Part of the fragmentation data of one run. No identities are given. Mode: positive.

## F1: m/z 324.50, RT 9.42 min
MZ	RelativeIntensity
133.0894	205
227.1200	220
255.1121	262
256.1105	256
273.1225	894
274.1189	334
301.1380	375
307.0977	207
315.1347	999
317.1235	273

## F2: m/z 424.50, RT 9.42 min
MZ	RelativeIntensity
89.0585	671
133.0850	999
177.1124	423
295.1030	209
406.2475	210
409.1840	219
410.2368	219
414.7648	225
415.1934	204
415.2562	423

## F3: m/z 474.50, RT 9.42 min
MZ	RelativeIntensity
89.0585	628
133.0862	999
177.1137	487
341.0197	461
429.0880	470
445.1209	471
457.2760	317
458.7899	866
459.2896	625
467.3039	575

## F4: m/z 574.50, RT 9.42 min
MZ	RelativeIntensity
133.0869	233
545.3181	207
553.3237	621
562.3494	215
563.2525	263
564.3707	300
567.2927	470
569.3002	999
570.3027	347
571.2956	196

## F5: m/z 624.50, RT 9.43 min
MZ	RelativeIntensity
120.0793	503
166.0854	999
167.0888	142
177.1067	117
313.1537	183
497.2009	179
611.2426	265
619.7507	444
620.2523	474
620.7552	193

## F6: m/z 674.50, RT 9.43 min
MZ	RelativeIntensity
120.0797	552
133.0845	410
177.0869	999
324.1549	339
642.3834	352
650.3972	564
650.8978	443
654.7543	404
657.7088	313
672.4086	290

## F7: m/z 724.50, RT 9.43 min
MZ	RelativeIntensity
120.0797	405
177.0863	976
324.1545	362
699.2811	966
699.7816	999
700.2815	549
710.2710	443
718.2609	539
718.7587	326
721.2593	365

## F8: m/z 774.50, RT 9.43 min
MZ	RelativeIntensity
757.3617	771
758.3728	350
759.2297	436
759.3694	459
761.3963	999
762.2302	373
763.4257	414
764.3738	318
767.4803	370
771.6894	342

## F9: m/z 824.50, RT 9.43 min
MZ	RelativeIntensity
801.3867	929
802.3943	308
805.4190	999
806.4211	477
807.4340	444
808.4605	182
811.5023	194
812.4921	194
815.7118	161
824.4957	961

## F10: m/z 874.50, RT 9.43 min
MZ	RelativeIntensity
850.4551	221
851.4561	466
852.4642	127
853.2840	119
855.5146	182
856.3385	188
868.5092	555
869.5197	329
872.3303	304
872.5422	999

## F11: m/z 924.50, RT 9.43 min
MZ	RelativeIntensity
899.5375	112
909.3223	105
912.5443	452
913.5403	225
914.5415	117
916.5704	999
917.5673	495
918.5527	258
921.5175	406
922.5308	156

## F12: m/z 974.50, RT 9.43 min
MZ	RelativeIntensity
939.5433	155
956.5617	999
957.5619	663
958.5609	291
961.5258	407
962.5114	180
964.3412	195
964.5966	174
964.8485	159
971.3564	219

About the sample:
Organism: Homo sapiens
Instrument: TripleTOF 5600+
Clinical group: NASH without carcinoma
Method: SWATH positive mode
Material: serum
Title: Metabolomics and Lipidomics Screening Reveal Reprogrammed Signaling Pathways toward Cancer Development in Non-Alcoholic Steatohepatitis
